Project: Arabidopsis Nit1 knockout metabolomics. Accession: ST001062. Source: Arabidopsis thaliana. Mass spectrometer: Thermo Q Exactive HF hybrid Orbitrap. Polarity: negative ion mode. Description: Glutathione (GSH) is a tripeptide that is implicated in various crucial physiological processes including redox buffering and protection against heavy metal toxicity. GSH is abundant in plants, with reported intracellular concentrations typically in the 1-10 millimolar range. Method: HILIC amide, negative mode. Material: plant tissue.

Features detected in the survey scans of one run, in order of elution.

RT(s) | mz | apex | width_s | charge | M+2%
256 | 351.0573 | 3.0e5 | 5 | - | -
256 | 101.0232 | 3.5e6 | 5 | - | -
256 | 147.0288 | 3.5e6 | 8 | 1 | -
256 | 115.0024 | 2.6e6 | 1 | - | -
256 | 124.9869 | 2.4e6 | 7 | - | -
256 | 73.0281 | 2.3e6 | 9 | - | -
256 | 391.0328 | 1.9e6 | 5 | - | -
256 | 275.0410 | 1.9e6 | 7 | - | -
256 | 287.0045 | 1.8e6 | 7 | - | -
256 | 339.0932 | 1.3e6 | 17 | - | -
256 | 353.0516 | 1.2e6 | 5 | - | -
256 | 86.7561 | 1.1e6 | 7 | - | -
256 | 63.5034 | 1.1e6 | 9 | - | -
256 | 183.9992 | 8.4e5 | 5 | - | -
256 | 516.1514 | 8.1e5 | 4 | - | -
256 | 88.9867 | 6.5e5 | 8 | - | -
256 | 837.4835 | 6.3e5 | 3 | 1 | -
256 | 361.1507 | 6.1e5 | 2 | - | -
256 | 63.5045 | 6.1e5 | 9 | - | -
256 | 390.0365 | 6.0e5 | 3 | - | -
256 | 400.9449 | 6.0e5 | 8 | - | -
256 | 86.7578 | 5.5e5 | 7 | - | -
256 | 174.0154 | 5.5e5 | 3 | - | -
256 | 130.9974 | 5.4e5 | 5 | - | -
256 | 185.0084 | 5.0e5 | 6 | - | -
256 | 120.9953 | 3.6e5 | 3 | - | -
256 | 60.9918 | 3.6e5 | 3 | - | -
256 | 305.1146 | 3.5e5 | 4 | - | -
256 | 91.2589 | 3.5e5 | 6 | - | -
256 | 255.0127 | 3.4e5 | 10 | - | -
256 | 194.0486 | 3.2e5 | 2 | - | -
256 | 217.0714 | 3.2e5 | 6 | - | -
256 | 229.0549 | 2.4e5 | 2 | - | -
257 | 80.9154 | 3.1e6 | 2 | - | -
257 | 78.9174 | 2.8e6 | 2 | - | -
257 | 259.1188 | 8.0e5 | 3 | - | -
257 | 182.9693 | 6.5e5 | 8 | - | -
257 | 68.9968 | 5.5e5 | 8 | - | -
257 | 170.9927 | 4.1e5 | 5 | - | -
257 | 212.0229 | 2.4e5 | 4 | - | -
257 | 259.0094 | 2.3e5 | 8 | - | -
257 | 180.8120 | 4.7e5 | 3 | - | -
257 | 273.0290 | 5.8e5 | 4 | - | -
257 | 240.9964 | 3.8e5 | 3 | - | -
257 | 503.1966 | 3.7e5 | 2 | - | -
257 | 399.0937 | 3.2e5 | 4 | - | -
257 | 193.0232 | 2.7e5 | 5 | - | -
258 | 815.4995 | 1.3e6 | 4 | 1 | 23
258 | 172.9674 | 1.3e6 | 8 | - | -
258 | 226.9353 | 5.3e5 | 3 | - | -
258 | 303.0359 | 5.0e5 | 2 | - | -
258 | 143.0302 | 3.9e5 | 6 | - | -
258 | 254.0926 | 2.3e5 | 4 | - | -
258 | 85.0296 | 2.1e5 | 2 | - | -
258 | 67.0176 | 5.4e5 | 8 | - | -
258 | 98.9897 | 3.7e5 | 2 | - | -
258 | 61.9782 | 3.7e5 | 2 | - | -
259 | 67.7361 | 1.4e6 | 2 | - | -
259 | 272.9615 | 8.7e5 | 4 | - | -
259 | 68.2368 | 8.0e5 | 5 | - | -
259 | 272.8619 | 7.6e5 | 5 | - | -
259 | 128.9917 | 3.3e5 | 3 | - | -
259 | 397.8082 | 3.2e5 | 3 | - | -
259 | 248.7412 | 3.1e5 | 4 | - | -
259 | 346.9096 | 3.0e5 | 3 | - | -
259 | 68.2356 | 1.4e6 | 5 | - | -
259 | 272.9263 | 8.2e5 | 4 | - | -
259 | 254.9334 | 7.8e5 | 4 | - | -
259 | 173.0484 | 7.4e5 | 6 | - | -
259 | 252.9354 | 6.0e5 | 5 | - | -
259 | 250.7388 | 4.6e5 | 5 | - | -
259 | 325.0778 | 3.6e5 | 10 | - | -
259 | 335.0621 | 3.5e5 | 4 | - | -
259 | 99.0037 | 2.4e5 | 5 | - | -
260 | 288.9565 | 1.9e6 | 6 | - | -
260 | 290.9544 | 1.9e6 | 5 | - | -
260 | 222.7644 | 1.5e6 | 5 | - | -
260 | 294.6885 | 1.3e6 | 3 | - | -
260 | 296.6865 | 1.1e6 | 3 | - | -
260 | 224.7625 | 1.1e6 | 5 | - | -
260 | 485.7077 | 8.1e5 | 3 | - | -
260 | 487.7061 | 7.4e5 | 3 | - | -
260 | 220.7665 | 5.4e5 | 5 | - | -
260 | 143.0339 | 5.1e5 | 5 | - | -
260 | 292.6906 | 4.6e5 | 3 | - | -
260 | 361.8323 | 3.7e5 | 2 | - | -
260 | 403.7838 | 3.1e5 | 2 | - | -
260 | 180.8413 | 2.8e5 | 3 | - | -
260 | 375.6049 | 1.0e6 | 3 | - | -
260 | 373.6069 | 8.0e5 | 3 | - | -
260 | 377.6029 | 6.5e5 | 3 | - | -
260 | 405.7813 | 5.8e5 | 3 | - | -
260 | 298.6842 | 4.2e5 | 2 | - | -
260 | 233.8081 | 3.8e5 | 4 | - | -
260 | 226.7605 | 2.8e5 | 5 | - | -
261 | 91.0024 | 1.8e6 | 5 | - | -
261 | 135.0440 | 1.4e6 | 3 | - | -
261 | 273.0228 | 4.1e5 | 3 | - | -
261 | 173.0013 | 4.1e5 | 6 | - | -
261 | 387.1297 | 3.7e5 | 7 | - | -
261 | 231.8102 | 2.9e5 | 5 | - | -
261 | 441.7581 | 2.3e5 | 3 | - | -
261 | 101.0232 | 1.5e6 | 7 | - | -
261 | 240.9963 | 2.3e5 | 4 | - | -
262 | 87.0074 | 1.8e6 | 2 | - | -
262 | 119.0489 | 4.6e5 | 3 | - | -
262 | 295.1032 | 2.3e5 | 4 | - | -
262 | 163.0391 | 2.1e5 | 3 | - | -
263 | 115.0025 | 1.1e6 | 5 | - | -
263 | 345.1192 | 9.5e5 | 4 | 1 | -
263 | 178.8144 | 9.4e5 | 10 | - | -
263 | 163.0238 | 6.0e5 | 13 | - | -
263 | 299.1138 | 4.5e5 | 3 | - | -
263 | 399.0567 | 4.0e5 | 3 | - | -
263 | 180.8121 | 3.9e5 | 5 | - | -
263 | 227.0574 | 3.5e5 | 8 | - | -
263 | 353.1091 | 2.3e5 | 5 | - | -
263 | 431.1920 | 2.1e5 | 1 | - | -
263 | 226.9322 | 2.8e5 | 10 | - | -
264 | 227.0065 | 2.9e5 | 7 | - | -
265 | 117.0181 | 2.5e6 | 5 | - | -
265 | 87.0075 | 1.8e6 | 5 | - | -
265 | 134.0461 | 8.6e5 | 3 | - | -
265 | 245.0068 | 8.5e5 | 14 | - | -
265 | 247.0039 | 3.2e5 | 14 | - | -
266 | 132.8667 | 1.0e6 | 4 | - | -
266 | 128.9584 | 3.0e5 | 7 | - | -
266 | 161.0082 | 2.5e5 | 13 | - | -
267 | 134.0461 | 1.4e6 | 3 | 1 | -
268 | 87.0075 | 1.5e6 | 4 | - | -
268 | 132.8667 | 1.4e6 | 5 | - | -
268 | 521.2032 | 7.3e5 | 5 | 1 | -
268 | 149.0445 | 2.8e5 | 9 | - | -
268 | 186.1128 | 2.8e5 | 17 | - | -
268 | 164.8352 | 2.2e5 | 14 | - | -
268 | 134.8936 | 2.1e5 | 11 | - | -
268 | 197.8073 | 1.1e6 | 4 | - | -
268 | 162.8382 | 9.0e5 | 12 | - | -
268 | 115.0025 | 8.1e5 | 9 | - | -
268 | 160.8411 | 8.0e5 | 14 | - | -
268 | 195.8103 | 7.9e5 | 5 | - | -
268 | 353.8586 | 5.1e5 | 5 | - | -
268 | 351.8614 | 5.0e5 | 9 | - | -
268 | 199.8044 | 4.9e5 | 4 | - | -
268 | 315.8845 | 4.6e5 | 3 | - | -
268 | 272.0262 | 4.6e5 | 17 | - | -
268 | 317.8817 | 2.5e5 | 9 | - | -
268 | 584.1990 | 2.4e5 | 3 | 1 | -
268 | 567.2090 | 2.3e5 | 5 | - | -
268 | 113.0232 | 2.1e5 | 3 | - | -
268 | 355.8554 | 2.1e5 | 2 | - | -
269 | 195.0504 | 2.1e5 | 8 | - | -
270 | 117.0181 | 1.7e6 | 6 | - | -
270 | 160.0606 | 9.1e5 | 5 | 1 | -
270 | 142.0499 | 7.4e5 | 5 | - | -
271 | 263.0158 | 2.0e5 | 17 | - | -
271 | 89.0231 | 9.0e5 | 3 | - | -
272 | 72.9918 | 2.2e6 | 3 | - | -
272 | 195.0327 | 3.0e5 | 14 | - | -
273 | 146.9649 | 8.9e5 | 11 | - | -
273 | 187.8603 | 7.1e5 | 16 | - | -
273 | 128.9584 | 3.6e5 | 14 | - | -
273 | 71.0125 | 1.8e6 | 5 | - | -
273 | 146.9376 | 2.3e5 | 14 | - | -
274 | 89.0232 | 8.6e5 | 2 | - | -
275 | 91.0024 | 1.8e6 | 10 | - | -
275 | 100.9324 | 7.1e5 | 4 | - | -
275 | 189.8574 | 4.9e5 | 17 | - | -
275 | 214.8795 | 4.3e5 | 14 | - | -
275 | 162.9390 | 5.4e5 | 11 | - | -
276 | 211.0279 | 2.5e5 | 4 | - | -
276 | 323.0984 | 5.1e5 | 6 | 1 | -
276 | 190.9278 | 2.6e5 | 14 | - | -
277 | 167.0552 | 9.6e5 | 4 | - | -
277 | 135.9198 | 2.5e5 | 9 | - | -
277 | 100.0028 | 3.3e6 | 8 | 1 | -
277 | 83.0125 | 1.3e6 | 2 | - | -
277 | 311.1350 | 8.0e5 | 7 | 1 | -
277 | 89.0231 | 6.9e5 | 17 | - | -
277 | 322.0933 | 4.2e5 | 8 | - | -
277 | 220.0612 | 3.6e5 | 8 | - | -
277 | 61.9957 | 2.8e5 | 3 | - | -
277 | 119.9458 | 2.5e5 | 9 | - | -
277 | 338.0885 | 2.3e5 | 4 | - | -
278 | 239.0771 | 6.1e5 | 6 | - | -
278 | 359.0986 | 3.5e5 | 2 | - | -
278 | 227.0567 | 3.1e5 | 2 | - | -
278 | 173.0482 | 2.1e5 | 2 | - | -
278 | 71.0125 | 3.5e6 | 3 | - | -
280 | 72.9918 | 2.3e6 | 3 | - | -
280 | 134.8639 | 1.4e6 | 17 | - | -
280 | 136.8620 | 5.0e5 | 18 | - | -
280 | 272.9440 | 4.9e5 | 4 | - | -
280 | 130.9975 | 3.2e5 | 4 | - | -
280 | 385.1507 | 3.1e5 | 3 | - | -
280 | 255.0127 | 2.5e5 | 7 | - | -
280 | 263.0563 | 2.4e5 | 2 | - | -
280 | 223.0607 | 2.1e5 | 5 | - | -
280 | 320.0627 | 2.1e5 | 3 | - | -
280 | 101.0232 | 2.3e6 | 5 | 1 | -
280 | 147.0289 | 2.1e6 | 6 | 1 | -
280 | 132.8667 | 1.8e6 | 11 | - | -
280 | 115.0025 | 1.6e6 | 6 | - | -
280 | 67.0176 | 3.9e5 | 6 | - | -
280 | 240.9964 | 3.6e5 | 3 | - | -
280 | 174.0154 | 3.4e5 | 3 | - | -
280 | 373.0222 | 3.2e5 | 2 | - | -
280 | 166.9953 | 3.2e5 | 5 | - | -
280 | 229.0572 | 2.7e5 | 3 | - | -
280 | 135.0288 | 2.5e5 | 3 | - | -
280 | 94.0286 | 2.4e5 | 3 | - | -
280 | 287.0045 | 1.1e6 | 3 | - | -
280 | 275.0411 | 1.0e6 | 4 | - | -
280 | 127.0025 | 5.3e5 | 7 | - | -
280 | 88.9867 | 5.0e5 | 4 | - | -
280 | 68.9968 | 3.6e5 | 5 | - | -
280 | 330.0832 | 3.3e5 | 6 | - | -
280 | 86.7578 | 3.2e5 | 4 | - | -
280 | 290.9449 | 3.2e5 | 2 | - | -
280 | 303.0360 | 2.9e5 | 2 | - | -
281 | 87.0074 | 2.2e6 | 5 | - | -
281 | 124.9869 | 1.5e6 | 4 | - | -
281 | 73.0281 | 1.3e6 | 5 | - | -
281 | 322.0780 | 1.1e6 | 3 | 1 | -
281 | 155.0340 | 9.5e5 | 4 | - | -
281 | 63.5035 | 9.0e5 | 7 | - | -
281 | 114.0184 | 8.4e5 | 20 | - | -
281 | 391.0327 | 8.3e5 | 4 | - | -
281 | 86.7561 | 6.9e5 | 3 | - | -
281 | 182.9693 | 6.6e5 | 6 | - | -
281 | 63.5045 | 4.7e5 | 7 | - | -
281 | 400.9450 | 4.7e5 | 4 | - | -
281 | 301.0930 | 3.5e5 | 9 | - | -
281 | 390.0365 | 3.4e5 | 3 | - | -
281 | 256.9706 | 3.2e5 | 4 | - | -
281 | 185.0084 | 2.9e5 | 3 | - | -
281 | 215.0193 | 2.8e5 | 2 | - | -
281 | 122.0236 | 2.8e5 | 3 | - | -
281 | 91.2589 | 2.1e5 | 3 | - | -
281 | 112.0109 | 1.3e6 | 6 | 1 | -
281 | 100.9324 | 8.0e5 | 9 | - | -
281 | 304.0676 | 5.7e5 | 4 | - | -
281 | 330.0468 | 3.7e5 | 6 | - | -
281 | 88.0391 | 3.6e5 | 6 | - | -
281 | 115.9195 | 3.0e5 | 21 | - | -
282 | 60.9918 | 2.4e5 | 6 | - | -
282 | 170.9928 | 2.2e5 | 4 | - | -
282 | 198.0072 | 1.1e6 | 5 | - | -
283 | 281.0877 | 2.1e5 | 3 | - | -
283 | 115.0693 | 1.4e6 | 4 | - | -
283 | 101.0232 | 1.6e6 | 3 | - | -
283 | 130.0498 | 1.6e6 | 8 | - | -
283 | 521.2031 | 4.6e5 | 4 | - | -
283 | 347.0985 | 4.5e5 | 8 | - | -
284 | 399.0933 | 1.9e6 | 3 | 1 | -
284 | 119.0337 | 4.4e5 | 2 | - | -
284 | 96.9588 | 3.4e5 | 3 | - | -
284 | 222.0768 | 3.4e5 | 4 | - | -
284 | 133.0131 | 3.2e5 | 4 | - | -
284 | 227.0555 | 2.4e5 | 8 | - | -
286 | 145.0132 | 2.5e6 | 3 | - | -
286 | 243.0621 | 1.6e6 | 5 | 1 | -
286 | 96.9588 | 1.4e6 | 3 | - | -
286 | 312.0951 | 1.0e6 | 5 | 1 | -
286 | 119.0338 | 9.2e5 | 4 | - | -
286 | 162.8382 | 7.9e5 | 8 | - | -
286 | 160.8411 | 7.7e5 | 9 | - | -
286 | 231.0096 | 7.5e5 | 5 | - | -
286 | 319.8982 | 6.3e5 | 3 | - | -
286 | 119.0270 | 6.3e5 | 5 | - | -
286 | 289.0678 | 6.0e5 | 5 | 1 | -
286 | 258.0292 | 5.8e5 | 4 | - | -
286 | 315.8845 | 5.6e5 | 6 | - | -
286 | 556.0660 | 5.2e5 | 2 | 1 | -
286 | 351.8614 | 5.0e5 | 8 | - | -
286 | 353.8585 | 4.9e5 | 8 | - | -
286 | 321.8949 | 4.4e5 | 3 | - | -
286 | 220.0611 | 3.6e5 | 8 | - | -
286 | 317.8815 | 3.5e5 | 6 | - | -
286 | 233.0067 | 3.4e5 | 3 | - | -
286 | 119.0298 | 3.2e5 | 5 | - | -
286 | 199.8044 | 2.6e5 | 6 | - | -
286 | 480.1005 | 2.6e5 | 4 | - | -
287 | 72.9918 | 1.5e6 | 3 | - | -
287 | 134.0461 | 2.2e5 | 4 | - | -
287 | 164.8353 | 2.2e5 | 7 | - | -
287 | 253.9388 | 2.1e5 | 5 | - | -
288 | 72.9918 | 1.4e6 | 4 | - | -
289 | 254.0874 | 2.1e5 | 3 | - | -
289 | 370.1872 | 5.0e5 | 3 | - | -
290 | 399.0935 | 1.4e6 | 4 | 1 | -
290 | 379.1247 | 1.4e6 | 6 | 1 | -
290 | 395.0987 | 2.6e5 | 2 | - | -
291 | 121.0283 | 1.5e6 | 2 | - | -
291 | 187.8603 | 7.7e5 | 10 | - | -
291 | 214.8795 | 6.5e5 | 8 | - | -
291 | 197.8074 | 5.9e5 | 7 | - | -
291 | 189.8574 | 5.1e5 | 9 | - | -
291 | 195.8103 | 4.2e5 | 7 | - | -
291 | 241.8988 | 2.4e5 | 4 | - | -
292 | 72.9918 | 1.3e6 | 3 | - | -
292 | 385.1506 | 8.1e5 | 4 | 1 | -
292 | 272.0262 | 3.1e5 | 8 | - | -
292 | 190.0503 | 1.5e6 | 5 | 1 | -
292 | 132.8667 | 1.3e6 | 5 | - | -
292 | 134.8640 | 7.7e5 | 7 | - | -
292 | 146.9649 | 4.4e5 | 6 | - | -
292 | 136.8620 | 3.6e5 | 6 | - | -
292 | 389.1244 | 2.9e5 | 5 | - | -
292 | 100.0027 | 2.5e6 | 7 | - | -
292 | 72.9918 | 1.8e6 | 9 | - | -
292 | 101.0232 | 1.1e6 | 5 | - | -
292 | 147.0652 | 1.1e6 | 24 | - | -
292 | 87.0075 | 1.0e6 | 4 | - | -
292 | 122.0316 | 5.6e5 | 2 | - | -
292 | 587.1546 | 3.2e5 | 4 | 1 | -
292 | 162.9390 | 2.7e5 | 6 | - | -
292 | 63.9912 | 2.0e5 | 13 | - | -
292 | 227.0562 | 2.0e5 | 3 | - | -
292 | 254.0868 | 2.0e5 | 2 | - | -
293 | 311.1350 | 6.4e5 | 5 | 1 | -
293 | 551.1776 | 2.3e6 | 5 | 1 | 7
293 | 614.1735 | 6.7e5 | 5 | 1 | -
293 | 387.0758 | 3.1e5 | 4 | 1 | -
293 | 381.0829 | 2.8e5 | 7 | - | -
294 | 113.9901 | 2.2e5 | 3 | - | -
294 | 115.0025 | 1.7e6 | 6 | - | -
294 | 429.0675 | 1.3e6 | 5 | 1 | -
294 | 87.0074 | 1.1e6 | 2 | 1 | -
294 | 74.9897 | 7.5e5 | 4 | - | -
294 | 456.2241 | 4.7e5 | 3 | 1 | -
294 | 61.9962 | 2.5e5 | 2 | - | -
296 | 100.9324 | 6.6e5 | 10 | - | -
296 | 139.0502 | 5.0e5 | 6 | 1 | -
296 | 640.1529 | 1.4e6 | 3 | 1 | 9
296 | 381.0314 | 7.8e5 | 5 | 1 | -
296 | 352.1039 | 6.3e5 | 9 | 1 | -
296 | 623.1626 | 5.9e5 | 2 | 1 | -
296 | 239.0770 | 5.5e5 | 5 | 1 | -
296 | 613.1337 | 3.7e5 | 3 | 1 | 31
296 | 64.1288 | 2.3e5 | 2 | - | -
296 | 751.1736 | 2.2e5 | 4 | 1 | -
296 | 740.1340 | 2.1e5 | 2 | - | -
297 | 767.1690 | 6.7e5 | 2 | 1 | -
297 | 288.9294 | 2.9e5 | 5 | - | -
297 | 85.0283 | 1.4e6 | 4 | - | -
298 | 161.0082 | 2.9e6 | 4 | 1 | -
298 | 486.1408 | 2.9e6 | 4 | 1 | 4
298 | 71.0125 | 2.4e6 | 4 | - | -
298 | 416.1057 | 1.8e6 | 4 | 1 | 8
298 | 197.0119 | 5.0e5 | 4 | - | -
298 | 351.9803 | 2.7e5 | 4 | - | -
298 | 341.9959 | 2.1e5 | 5 | - | -
299 | 335.9856 | 3.5e5 | 5 | - | -
299 | 516.1513 | 3.9e5 | 2 | 1 | -
300 | 194.1027 | 8.2e5 | 4 | 1 | -
301 | 96.9588 | 1.6e6 | 3 | - | -
301 | 72.9918 | 1.1e6 | 4 | - | -
301 | 556.0661 | 8.8e5 | 2 | 1 | 16
301 | 101.0231 | 8.8e5 | 3 | - | -
301 | 197.8073 | 1.5e6 | 3 | - | -
301 | 100.0027 | 1.4e6 | 5 | - | -
301 | 195.8103 | 1.2e6 | 3 | - | -
301 | 199.8044 | 7.3e5 | 3 | - | -
301 | 351.8614 | 6.9e5 | 3 | - | -
301 | 353.8584 | 6.7e5 | 3 | - | -
301 | 315.8845 | 6.3e5 | 3 | - | -
301 | 119.0270 | 6.0e5 | 3 | - | -
301 | 100.9324 | 5.6e5 | 4 | - | -
301 | 317.8816 | 4.7e5 | 3 | - | -
301 | 119.0298 | 3.1e5 | 3 | - | -
301 | 186.1129 | 2.6e5 | 28 | - | -
301 | 355.8552 | 2.4e5 | 3 | - | -
301 | 383.1099 | 2.4e5 | 4 | - | -
302 | 112.9867 | 2.9e6 | 2 | 1 | 1
302 | 132.8667 | 5.8e5 | 2 | - | -
303 | 551.1776 | 2.6e6 | 4 | 1 | 6
303 | 145.0132 | 1.6e6 | 12 | - | -
303 | 614.1732 | 6.0e5 | 3 | 1 | -
303 | 205.9937 | 3.7e5 | 10 | - | -
303 | 389.1243 | 2.9e5 | 5 | 1 | -
303 | 587.1548 | 2.3e5 | 3 | 1 | 36
303 | 224.0045 | 7.0e5 | 11 | 1 | -
303 | 214.9960 | 5.4e5 | 8 | - | -
304 | 242.0152 | 7.8e5 | 12 | - | -
304 | 87.0075 | 3.5e6 | 2 | - | -
304 | 101.0232 | 8.2e5 | 4 | - | -
304 | 121.0283 | 6.5e5 | 4 | - | -
304 | 162.9390 | 2.0e5 | 6 | - | -
304 | 91.0024 | 1.8e6 | 37 | 1 | -
304 | 283.0308 | 3.0e5 | 4 | - | -
305 | 75.0074 | 2.4e6 | 4 | 1 | -
305 | 277.0202 | 2.4e6 | 4 | 1 | 2
305 | 71.0125 | 1.6e6 | 5 | - | -
305 | 100.0028 | 1.5e6 | 7 | - | -
305 | 72.9918 | 1.2e6 | 6 | - | -
305 | 399.1695 | 6.8e5 | 5 | 1 | -
305 | 146.9649 | 4.6e5 | 6 | - | -
305 | 422.1308 | 3.0e5 | 3 | - | -
305 | 379.1247 | 2.7e5 | 6 | - | -
